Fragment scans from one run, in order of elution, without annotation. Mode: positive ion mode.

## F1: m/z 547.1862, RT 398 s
strong (>30%): 337.1035
medium (5-30%): 233.0809 338.0993
weak (<5%): 224.0274 235.0944 336.9986 339.1121 392.7221 488.0327 503.3110

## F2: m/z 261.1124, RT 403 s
strong (>30%): 261.1149
medium (5-30%): 97.0546 243.1392
weak (<5%): 165.0531

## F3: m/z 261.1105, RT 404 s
strong (>30%): 177.0557
medium (5-30%): 89.9499

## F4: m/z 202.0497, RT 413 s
strong (>30%): 202.0486
medium (5-30%): 155.1466

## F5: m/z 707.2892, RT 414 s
strong (>30%): 365.1378 366.1355
medium (5-30%): 127.0694 184.0710 337.1020 364.9763 365.0598 367.1468
weak (<5%): 365.0159 365.8917

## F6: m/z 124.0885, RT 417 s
strong (>30%): 124.0842
medium (5-30%): 123.0558 124.0394

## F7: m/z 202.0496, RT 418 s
strong (>30%): 202.0532
medium (5-30%): 87.0317 158.9610 159.0187 185.0938
weak (<5%): 165.1079 183.1024

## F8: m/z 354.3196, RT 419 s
strong (>30%): 117.0730 222.0681 264.2709 331.3081
medium (5-30%): 123.1162 163.1166 191.2106 222.0455 313.2693 314.2901

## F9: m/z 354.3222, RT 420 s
strong (>30%): 99.0556 218.2210 219.1304 295.1277 295.2825 331.3081
medium (5-30%): 103.0707 184.0816 333.3238 354.3212

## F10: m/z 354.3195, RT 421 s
strong (>30%): 294.2544 331.3079 332.3091 349.3082 354.3181
medium (5-30%): 125.0003 125.1276 160.9940 223.0552 313.2892

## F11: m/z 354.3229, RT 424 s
strong (>30%): 184.0827 264.2692 331.3016 332.3063
medium (5-30%): 131.0766 184.0565 213.1024 311.1763 313.2981 330.2483

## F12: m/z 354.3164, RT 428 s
strong (>30%): 74.8859 95.0168 97.0472 131.0682 230.1494 331.2940 332.3110 339.3242 349.3178 350.2990

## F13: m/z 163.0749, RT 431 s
strong (>30%): 163.0713
medium (5-30%): 105.0236

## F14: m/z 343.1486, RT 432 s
strong (>30%): 105.0320 163.0750
medium (5-30%): 163.0390 164.0732
weak (<5%): 140.0655 163.1031 184.0766 212.1902 225.8851 343.1483

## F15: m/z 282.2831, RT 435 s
strong (>30%): 120.0565 121.0989 265.2459 282.2796
medium (5-30%): 97.0389 128.0994 163.1526 222.2254 247.2475 265.2138

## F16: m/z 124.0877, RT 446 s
strong (>30%): 124.0863
medium (5-30%): 124.0097

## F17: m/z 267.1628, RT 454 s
strong (>30%): 80.9512 98.1066 133.0933 249.1361 265.0116 265.1184 265.1485

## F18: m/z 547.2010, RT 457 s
strong (>30%): 337.1050
medium (5-30%): 233.0764 279.2420 313.0216 337.0228 338.0435 338.1066
weak (<5%): 298.9850 336.9607 339.1206

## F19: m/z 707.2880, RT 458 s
strong (>30%): 365.1349
medium (5-30%): 184.0735 337.0658 337.1181 365.0805 366.1192 366.1491 367.1602 395.0232 704.6039

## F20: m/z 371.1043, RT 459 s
strong (>30%): 92.0454 95.0809 139.1569 266.9984 285.0084 286.0152 355.0711 356.0812 357.0677 371.1045

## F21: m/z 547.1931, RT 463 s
strong (>30%): 337.1103
medium (5-30%): 91.0463 115.9712 233.0304 233.0621 233.0832 336.9647 337.0287 338.1046 339.1235

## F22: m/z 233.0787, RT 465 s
strong (>30%): 233.0789
medium (5-30%): 233.0026 233.1144 233.1502

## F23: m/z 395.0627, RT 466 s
strong (>30%): 337.0931
medium (5-30%): 114.1401 203.9784 336.9626 337.0413 338.1018 339.0743 354.1928 378.3362 393.2495

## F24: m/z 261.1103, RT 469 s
strong (>30%): 261.1089
weak (<5%): 139.0451 177.1612 248.0486

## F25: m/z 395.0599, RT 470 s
strong (>30%): 337.1052
medium (5-30%): 184.0710 326.2041 333.2280 333.9592 338.0867 338.1090 339.1037 355.2098 367.1622

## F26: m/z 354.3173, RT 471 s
strong (>30%): 331.2465 331.2982 354.3121
medium (5-30%): 111.0592 200.1497 265.2526 313.2910 313.3000 332.3040 349.3064

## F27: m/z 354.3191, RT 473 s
strong (>30%): 313.2867 331.3027 354.3222
medium (5-30%): 95.0174 97.1051 99.0617 118.0274 219.1854 318.9964 331.2556

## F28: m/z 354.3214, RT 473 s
strong (>30%): 331.3099 332.3148 354.3174
medium (5-30%): 127.1531 133.0884 216.9300 218.9250 222.0394 245.2277 264.2384

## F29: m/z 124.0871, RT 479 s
strong (>30%): 124.0864
medium (5-30%): 124.0370
weak (<5%): 124.1726

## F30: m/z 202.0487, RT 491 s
strong (>30%): 202.0463
medium (5-30%): 155.9081 162.9050 180.9517

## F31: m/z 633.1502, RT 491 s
strong (>30%): 633.1417
medium (5-30%): 266.9874 337.0778 337.1086 356.0732 357.0641 371.0859 371.2539 373.1150 447.1202

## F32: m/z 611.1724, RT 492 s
strong (>30%): 266.9835 267.1411 285.0086 355.0702 371.1011 372.0919 373.1055 445.1198
medium (5-30%): 355.0328 607.5632

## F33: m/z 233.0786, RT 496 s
strong (>30%): 233.0769
weak (<5%): 154.9490

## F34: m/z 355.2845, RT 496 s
strong (>30%): 313.2838 331.2945 331.3166 332.3105
medium (5-30%): 94.0428 147.0815 222.0479 332.2508 339.3002 353.2935

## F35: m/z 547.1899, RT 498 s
strong (>30%): 337.1078
medium (5-30%): 145.0968 201.0946 232.9959 233.0682 334.1576 337.0584 338.0780 338.1070 339.1153

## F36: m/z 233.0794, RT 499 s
strong (>30%): 233.0781
medium (5-30%): 190.9026
weak (<5%): 230.2183

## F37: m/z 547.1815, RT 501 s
strong (>30%): 337.0789 337.1103 338.1089
medium (5-30%): 121.0973 140.9660 233.0871 261.0808 338.0382 339.1100 486.3049

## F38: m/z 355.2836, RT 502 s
strong (>30%): 355.2809
medium (5-30%): 109.1027 222.0546 252.9343 268.9749 282.0262 295.1326 338.3185 353.1960

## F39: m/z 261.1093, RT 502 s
strong (>30%): 261.1083
weak (<5%): 203.0680

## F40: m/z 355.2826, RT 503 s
strong (>30%): 355.2810
medium (5-30%): 184.8092 217.0755 297.1405 299.1383 337.2096 353.2228 353.2737

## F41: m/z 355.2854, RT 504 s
strong (>30%): 355.2866
medium (5-30%): 184.0604 218.9304 220.1633 309.1830 311.3383 316.1363 331.2502
weak (<5%): 267.7644

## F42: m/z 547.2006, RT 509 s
strong (>30%): 233.0841 337.1043
medium (5-30%): 165.1347 182.1989 234.0741 313.0731 337.1531 338.1183 388.8545 532.0217

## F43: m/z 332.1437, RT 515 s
strong (>30%): 149.0567
medium (5-30%): 191.1171 308.0472

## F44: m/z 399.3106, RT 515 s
strong (>30%): 151.0561 273.1564 284.7835 287.2730 333.1451 337.0685 337.1134 338.1141 381.0371 397.3041

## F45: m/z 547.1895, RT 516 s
strong (>30%): 337.1001 338.1066
medium (5-30%): 138.0584 233.0852 234.0760 249.1005 342.9187 365.1456 544.4855 545.3359

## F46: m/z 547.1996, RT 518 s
strong (>30%): 337.1073
medium (5-30%): 179.1351 209.0799 233.0744 248.1514 337.0619 338.1054 423.2428 527.2653 528.4305

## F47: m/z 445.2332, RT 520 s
strong (>30%): 179.0699 234.0874 239.2194 259.0223 259.0439 314.1357 315.0316 347.2069 389.1672 443.3443

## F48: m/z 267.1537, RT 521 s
strong (>30%): 267.1527
medium (5-30%): 93.0703 147.1063 149.9509 204.1427 207.9736 249.0668

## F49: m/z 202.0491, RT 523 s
strong (>30%): 202.0455
medium (5-30%): 127.9157 197.9442

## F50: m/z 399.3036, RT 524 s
strong (>30%): 149.0535 203.0379 251.0876 337.1048

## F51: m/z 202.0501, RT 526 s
strong (>30%): 202.0518
medium (5-30%): 103.0298

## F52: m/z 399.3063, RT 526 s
strong (>30%): 399.3094
medium (5-30%): 105.0355 233.0875 316.0953 337.1119 338.0393 338.0972 381.2178

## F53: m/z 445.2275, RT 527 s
strong (>30%): 445.2242
medium (5-30%): 167.0702 175.1282 218.1299 278.8049 345.1794 371.1580 389.1551 389.1825 443.3405

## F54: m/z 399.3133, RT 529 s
strong (>30%): 399.3103
medium (5-30%): 233.0175 338.1113 380.3033 397.2922
weak (<5%): 193.1095 202.1161 378.0811 381.3438

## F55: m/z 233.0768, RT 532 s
strong (>30%): 233.0753
medium (5-30%): 107.9520 203.0621 215.8682
weak (<5%): 192.0394

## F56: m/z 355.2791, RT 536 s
strong (>30%): 355.2776
medium (5-30%): 211.2001 222.0431 299.1788 316.1759 353.1812
weak (<5%): 344.6709 351.2404

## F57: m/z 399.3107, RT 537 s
strong (>30%): 123.1222 163.0813 167.0383 293.1376 316.3103 339.0986
medium (5-30%): 245.9067

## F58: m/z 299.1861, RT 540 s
strong (>30%): 183.0929 217.1492 258.1288 258.9194 277.8808

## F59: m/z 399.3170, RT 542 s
strong (>30%): 399.3128
medium (5-30%): 337.1118 380.3327 397.2924 397.3414
weak (<5%): 103.9861 331.1909 338.1119 397.3735

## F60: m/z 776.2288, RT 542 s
strong (>30%): 299.0612 355.0669 359.0325 371.0957 372.1065
medium (5-30%): 281.0512 300.0554 357.0662 429.0856 445.1140

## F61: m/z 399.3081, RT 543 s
strong (>30%): 342.1051 397.2576 397.3186 397.3833

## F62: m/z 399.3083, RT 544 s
strong (>30%): 105.0269 176.1048 305.1624 311.8091 339.1041 351.8472 397.2957

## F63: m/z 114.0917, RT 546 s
strong (>30%): 114.0926
medium (5-30%): 114.0590
weak (<5%): 114.3622

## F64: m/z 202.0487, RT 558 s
strong (>30%): 202.0496
medium (5-30%): 161.0900

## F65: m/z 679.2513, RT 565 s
strong (>30%): 337.1043 365.1360
medium (5-30%): 338.1060 366.1382
weak (<5%): 337.0433 365.0189 367.1393

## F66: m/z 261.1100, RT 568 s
strong (>30%): 261.1126
medium (5-30%): 260.9712 261.3708
weak (<5%): 261.0350

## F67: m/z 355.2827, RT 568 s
strong (>30%): 97.0999 308.1929 353.0624 353.1938

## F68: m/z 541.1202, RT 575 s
strong (>30%): 541.1238
medium (5-30%): 80.9443 220.9666 223.0653 299.0546 301.0554 346.9737 417.0298 505.1155 521.1499

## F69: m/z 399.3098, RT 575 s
strong (>30%): 399.3044
medium (5-30%): 149.0455 191.1286 250.1330 261.1041 337.0900 337.1094 397.2223 397.3701

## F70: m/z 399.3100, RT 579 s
strong (>30%): 399.3080
medium (5-30%): 233.0878 337.0714 338.1128 343.2183 397.2921 397.3541

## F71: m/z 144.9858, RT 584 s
strong (>30%): 121.9693 144.9825
medium (5-30%): 131.9649
weak (<5%): 103.9520

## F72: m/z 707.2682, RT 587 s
strong (>30%): 365.1344
medium (5-30%): 337.0960 366.1086 366.1472
weak (<5%): 80.9505 110.0760 173.1175 311.2722 311.3090 506.3297

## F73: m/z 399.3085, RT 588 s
strong (>30%): 399.3029
medium (5-30%): 105.9773 230.0899 327.3691 338.0940 339.1769 369.2032 370.8424

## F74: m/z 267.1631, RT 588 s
strong (>30%): 160.0835 187.1303 200.8719 233.0623 251.1520
medium (5-30%): 136.1157 252.2948

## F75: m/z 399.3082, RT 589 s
strong (>30%): 399.3082
medium (5-30%): 165.1442 233.0730 338.1017 339.1024 361.1630 369.3608 397.3062

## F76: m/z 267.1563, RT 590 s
strong (>30%): 267.1589
medium (5-30%): 249.1053

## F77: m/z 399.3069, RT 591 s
strong (>30%): 399.3063
medium (5-30%): 177.1498 205.0892 230.8804 337.0759 337.1008 338.1083 397.2257
weak (<5%): 339.6966 339.9051

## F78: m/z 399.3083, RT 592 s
strong (>30%): 399.3058
medium (5-30%): 82.9382 271.0834 272.8628 287.8796 319.1252 337.1081 338.0891

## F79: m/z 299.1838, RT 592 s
strong (>30%): 299.1868
medium (5-30%): 158.9687 282.9269 283.0137
weak (<5%): 233.0756

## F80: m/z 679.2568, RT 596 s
strong (>30%): 337.1047 365.1390
medium (5-30%): 226.9482 338.1100 339.1160 365.0794 366.1187 366.1452 472.8733 472.9149

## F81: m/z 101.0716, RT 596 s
strong (>30%): 101.0695
medium (5-30%): 101.0306

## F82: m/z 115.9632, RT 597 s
strong (>30%): 115.9637
medium (5-30%): 88.9354 92.9388 102.9545 105.9210 109.9733 113.9623

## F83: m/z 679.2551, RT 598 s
strong (>30%): 337.1022 365.1322 366.1395
medium (5-30%): 303.9114 337.0699 338.0727 338.1213 368.3897 508.8075
weak (<5%): 509.7753

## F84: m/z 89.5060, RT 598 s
strong (>30%): 87.0047
medium (5-30%): 81.9347 87.5023 88.0008

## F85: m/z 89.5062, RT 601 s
strong (>30%): 87.0053
medium (5-30%): 81.9331 82.9939 86.0083 87.9834

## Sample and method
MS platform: maXis
Method: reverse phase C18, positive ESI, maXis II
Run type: blank
Dataset: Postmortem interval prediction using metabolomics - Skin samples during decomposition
